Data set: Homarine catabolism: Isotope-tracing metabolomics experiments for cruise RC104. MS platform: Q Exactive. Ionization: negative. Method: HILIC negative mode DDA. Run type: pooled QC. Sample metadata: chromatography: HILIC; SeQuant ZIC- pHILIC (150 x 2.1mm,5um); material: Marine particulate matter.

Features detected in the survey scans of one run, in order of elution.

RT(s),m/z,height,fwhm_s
615,160.843,6.0e4,27
615,131.035,5.8e4,9
615,96.921,5.5e4,22
615,107.024,5.3e4,11
615,110.035,4.8e4,11
615,150.066,4.8e4,16
615,159.066,4.2e4,11
615,108.019,4.1e4,8
615,95.024,4.0e4,10
615,144.055,3.6e4,8
615,116.024,3.5e4,6
615,198.078,3.4e4,21
615,66.008,2.9e4,24
615,211.279,2.8e4,17
615,172.062,2.8e4,11
615,120.019,2.4e4,11
615,308.859,2.4e4,7
615,173.082,2.4e4,12
615,146.035,2.4e4,11
615,125.034,2.4e4,36
615,172.027,2.3e4,12
615,330.919,1.9e4,22
615,113.034,1.9e4,13
615,268.762,1.7e4,15
615,166.933,1.6e4,18
615,108.055,1.5e4,17
615,96.986,1.3e4,18
616,65.013,7.8e4,8
616,212.939,6.9e4,18
616,136.050,6.0e4,11
616,171.067,5.4e4,19
616,175.061,4.2e4,9
616,124.050,4.1e4,12
616,68.013,4.1e4,12
616,157.051,3.8e4,9
616,244.082,3.4e4,19
616,96.008,2.7e4,21
616,104.024,1.4e4,9
616,314.905,1.3e4,11
618,208.934,5.1e4,27
618,171.831,3.4e4,17
619,212.947,7.4e4,20
619,250.921,4.4e4,9
619,248.924,3.9e4,21
619,166.927,1.6e4,11
620,222.814,6.3e4,24
620,173.046,1.9e4,8
620,123.677,1.5e4,26
620,130.916,1.4e4,4
620,62.984,1.4e4,8
620,123.632,1.3e4,25
621,154.993,3.1e4,20
621,183.951,1.8e4,12
621,186.850,1.6e4,37
622,148.050,8.3e4,12
622,173.828,2.5e4,28
622,149.045,2.0e4,12
623,127.050,9.9e4,16
623,163.027,1.3e4,6
623,171.019,1.3e4,9
625,164.838,6.8e4,19
625,198.954,3.9e4,40
625,138.859,2.9e4,9
625,270.111,2.0e4,17
626,87.007,3.9e4,60
626,96.953,3.4e4,26
626,159.076,3.0e4,13
626,136.861,2.8e4,52
626,286.880,2.1e4,34
626,205.849,1.7e4,14
626,168.884,1.6e4,33
626,213.862,1.5e4,12
627,89.968,5.4e4,10
627,97.215,2.1e4,27
627,130.502,1.5e4,27
627,129.270,1.4e4,18
629,96.921,6.0e4,5
629,61.002,2.4e4,92
629,61.004,1.7e4,29
629,115.039,1.5e4,6
629,196.064,1.4e4,24
629,123.654,1.4e4,7
630,148.863,8.6e4,18
630,177.039,5.5e4,47
630,116.003,5.0e4,14
631,131.035,8.0e4,9
631,130.040,6.7e4,10
631,61.017,5.0e4,6
631,138.018,1.6e4,31
631,132.953,1.5e4,7
631,130.916,1.5e4,13
631,105.988,1.4e4,10
631,110.915,1.3e4,12
632,246.057,5.6e4,58
632,110.898,2.8e4,56
632,252.941,2.4e4,30
632,180.859,1.4e4,12
632,171.003,1.3e4,14
632,150.887,1.3e4,7
633,253.093,9.8e4,19
633,130.956,3.1e4,31
633,155.020,1.6e4,13
633,100.003,1.6e4,15
634,144.969,4.1e4,18
634,105.018,3.5e4,19
634,193.978,2.8e4,23
634,98.948,1.4e4,46
636,197.972,2.6e4,24
636,96.722,2.2e4,26
636,91.965,1.7e4,31
636,187.061,1.6e4,22
637,250.048,6.2e4,44
637,118.000,4.4e4,15
637,106.921,2.9e4,18
637,108.918,2.7e4,33
637,197.957,2.0e4,18
637,61.020,1.5e4,28
637,143.034,1.3e4,12
638,148.863,1.0e5,7
638,116.003,5.4e4,9
638,195.975,4.6e4,22
638,462.989,1.5e4,11
638,254.096,1.3e4,9
639,63.991,5.7e4,58
639,123.948,5.3e4,18
639,125.945,5.1e4,23
639,96.986,2.4e4,24
639,212.906,1.8e4,8
639,150.887,1.7e4,13
641,112.984,6.5e4,74
641,181.071,2.7e4,15
641,128.998,2.2e4,59
641,292.070,2.2e4,16
641,127.942,1.7e4,26
641,139.941,1.6e4,12
642,140.975,1.1e5,23
642,142.972,1.0e5,24
642,118.000,4.2e4,23
642,219.045,3.5e4,15
642,96.951,2.6e4,31
643,217.048,8.7e4,20
643,148.051,7.2e4,7
643,122.035,6.2e4,11
643,118.040,4.5e4,9
643,171.067,3.7e4,18
643,159.067,3.3e4,7
643,116.034,2.8e4,46
643,96.959,2.3e4,22
643,121.039,2.1e4,8
643,146.071,2.1e4,11
644,145.051,1.0e5,7
644,132.055,1.0e5,6
644,92.024,7.8e4,7
644,96.921,6.1e4,10
644,130.040,5.1e4,13
644,133.051,4.8e4,10
644,157.051,4.3e4,11
644,136.050,4.2e4,13
644,107.024,3.6e4,14
644,62.984,2.8e4,45
644,112.998,2.4e4,12
644,96.008,1.6e4,12
645,116.003,6.4e4,7
645,161.046,2.8e4,7
645,125.034,2.0e4,11
645,170.881,1.9e4,52
646,131.034,4.2e4,26
646,249.055,2.2e4,30
646,119.034,2.1e4,54
646,209.948,1.6e4,15
648,96.986,2.9e4,17
648,61.004,2.1e4,26
648,165.077,1.9e4,11
648,95.975,1.4e4,13
648,129.091,1.3e4,8
648,123.635,1.3e4,11
649,128.034,4.4e4,45
649,111.055,1.6e4,20
650,108.901,4.1e4,58
650,157.051,3.9e4,6
650,128.514,1.5e4,21
650,244.783,1.3e4,8
650,173.828,1.3e4,18
651,148.863,1.1e5,20
651,61.016,4.6e4,9
651,169.834,1.7e4,15
651,168.831,1.7e4,21
651,258.921,1.3e4,17
651,123.657,1.3e4,11
653,211.963,1.6e4,16
654,117.018,1.2e5,57
654,164.838,8.2e4,13
654,96.921,6.1e4,9
654,116.003,5.9e4,20
654,100.970,4.4e4,64
654,131.276,1.5e4,18
655,246.046,4.2e4,24
655,61.036,3.1e4,9
655,173.081,2.5e4,26
655,135.894,2.1e4,11
655,136.032,1.6e4,10
656,61.017,6.1e4,6
656,338.965,3.3e4,30
656,116.916,3.1e4,49
656,157.010,2.6e4,24
656,228.952,2.2e4,17
656,129.270,1.4e4,11
657,168.884,2.1e4,6
657,130.995,1.7e4,16
657,210.931,1.5e4,28
659,396.912,3.6e4,18
659,302.989,3.0e4,6
660,398.909,3.1e4,18
660,137.944,3.1e4,46
660,157.061,3.0e4,18
660,340.963,2.8e4,28
660,186.078,1.9e4,8
660,312.908,1.9e4,30
660,61.003,1.8e4,17
660,256.236,1.6e4,16
660,273.120,1.6e4,12
660,125.034,1.5e4,11
660,212.017,1.5e4,15
661,148.050,5.6e4,10
661,147.066,2.6e4,13
661,90.008,1.9e4,7
661,95.984,1.9e4,60
661,150.860,1.5e4,14
661,128.864,1.4e4,12
661,282.802,1.3e4,6
662,184.006,4.4e4,58
662,242.786,3.2e4,21
662,96.959,3.1e4,18
662,190.844,1.9e4,20
662,204.825,1.4e4,24
664,164.838,9.3e4,10
664,148.863,9.2e4,17
664,167.078,6.5e4,29
664,115.920,3.7e4,28
664,400.906,2.5e4,9
664,209.843,1.9e4,13
665,61.115,1.0e5,14
665,145.051,9.1e4,10
665,110.933,7.2e4,42
665,91.029,6.5e4,21
665,286.106,5.8e4,17
665,134.035,5.2e4,10
665,118.040,4.1e4,9
665,169.916,3.3e4,54
665,97.216,3.0e4,23
665,96.722,2.7e4,23
665,186.850,2.4e4,32
665,211.279,2.4e4,44
665,236.113,2.4e4,17
665,96.008,2.1e4,41
665,72.992,1.8e4,17
665,284.767,1.8e4,20
665,130.502,1.7e4,26
665,121.039,1.6e4,9
665,123.659,1.3e4,9
666,161.902,3.2e4,65
667,170.913,1.1e5,69
667,240.789,4.1e4,10
667,149.044,3.4e4,31
667,210.840,3.2e4,31
667,118.000,2.6e4,11
667,153.867,2.0e4,53
667,173.828,1.7e4,25
668,61.036,5.0e4,8
668,96.953,4.8e4,18
668,172.910,3.4e4,46
668,213.862,2.9e4,9
668,102.018,2.8e4,20
668,288.103,2.1e4,16
668,230.949,2.1e4,19
668,62.984,1.7e4,22
669,190.876,7.3e4,31
669,99.969,7.2e4,64
669,212.861,7.0e4,44
669,61.017,6.6e4,17
669,95.956,4.8e4,32
669,188.847,3.3e4,13
669,189.880,3.3e4,27
669,223.815,3.2e4,23
669,160.905,2.9e4,60
669,61.998,2.5e4,13
669,171.913,2.5e4,46
669,192.873,2.3e4,26
669,97.973,1.9e4,68
669,142.916,1.6e4,18
669,111.019,1.6e4,19
669,214.903,1.5e4,13
671,214.858,9.3e4,42
671,208.842,8.0e4,24
671,187.883,3.3e4,30
671,252.833,2.2e4,15
671,250.835,2.1e4,24
671,220.826,2.1e4,14
671,232.869,1.8e4,29
671,118.950,1.6e4,10
671,202.827,1.4e4,16
672,130.896,3.5e4,11
672,238.792,2.6e4,26
672,202.860,2.0e4,10
672,155.865,1.8e4,19
672,244.783,1.4e4,9
673,222.814,1.1e5,24
673,225.812,6.4e4,19
673,122.035,5.7e4,9
673,186.890,3.2e4,22
673,215.993,2.6e4,21
673,171.067,2.6e4,7
673,222.823,2.3e4,24
673,205.849,2.3e4,9
673,282.770,2.0e4,30
673,159.065,1.9e4,18
673,248.838,1.6e4,7
674,207.846,3.4e4,26
674,230.803,3.0e4,22
674,246.870,2.2e4,22
674,264.836,1.9e4,11
674,204.857,1.8e4,37
674,132.952,1.7e4,17
674,61.002,1.5e4,16
675,168.916,1.1e5,61
675,204.848,8.1e4,35
675,137.034,1.8e4,9
675,61.978,1.6e4,40
675,163.042,1.5e4,11
675,123.682,1.4e4,10
677,166.834,4.3e4,22
677,96.976,3.0e4,7
677,61.004,1.4e4,17
678,168.831,2.6e4,9
678,118.050,2.2e4,31
678,143.034,1.9e4,19
678,282.802,1.7e4,9
678,219.927,1.4e4,6
679,134.893,1.1e5,41
679,160.843,6.2e4,28
679,174.828,4.0e4,11
679,136.890,3.8e4,31
679,243.098,3.3e4,16
679,168.884,1.8e4,15
679,150.918,1.3e4,9
680,184.893,5.1e4,28
680,228.904,4.1e4,11
680,171.831,4.1e4,17
680,159.844,2.2e4,22
680,230.901,1.7e4,12
680,227.907,1.5e4,9
680,167.928,1.4e4,8
682,158.846,7.9e4,26
682,61.115,7.3e4,14
682,161.841,5.1e4,18
682,166.832,4.7e4,12
682,226.907,3.7e4,15
682,128.034,3.7e4,24
682,209.948,3.4e4,6
682,292.072,3.0e4,11
682,242.079,2.6e4,8
682,168.924,2.3e4,20
682,244.873,2.0e4,17
682,61.026,1.9e4,8
682,229.905,1.8e4,6
682,244.881,1.8e4,6
682,116.958,1.7e4,14
683,136.862,9.6e4,59
683,166.927,5.3e4,14
683,208.940,4.0e4,8
683,151.950,4.0e4,12
683,174.826,2.7e4,7
683,115.039,2.5e4,34
683,153.947,2.1e4,8
684,152.947,7.3e4,13
684,201.801,5.5e4,8
684,210.938,4.2e4,6
684,94.963,3.0e4,10
684,190.942,2.7e4,5
684,193.815,2.5e4,6
684,224.918,2.4e4,8
684,209.941,1.9e4,6
684,187.860,1.8e4,7
684,211.938,1.6e4,8
685,129.018,6.2e4,52
685,176.825,1.9e4,14
685,284.267,1.5e4,41
685,171.138,1.3e4,14
686,118.040,4.0e4,6
686,85.028,3.4e4,80
686,61.017,3.0e4,10
686,108.019,1.5e4,7
688,226.054,5.3e4,107
688,71.013,3.7e4,37
688,197.021,2.3e4,14
688,152.970,1.7e4,19
689,96.976,1.2e5,14
689,88.039,1.0e5,19
689,318.096,7.9e4,17
689,171.005,6.7e4,13
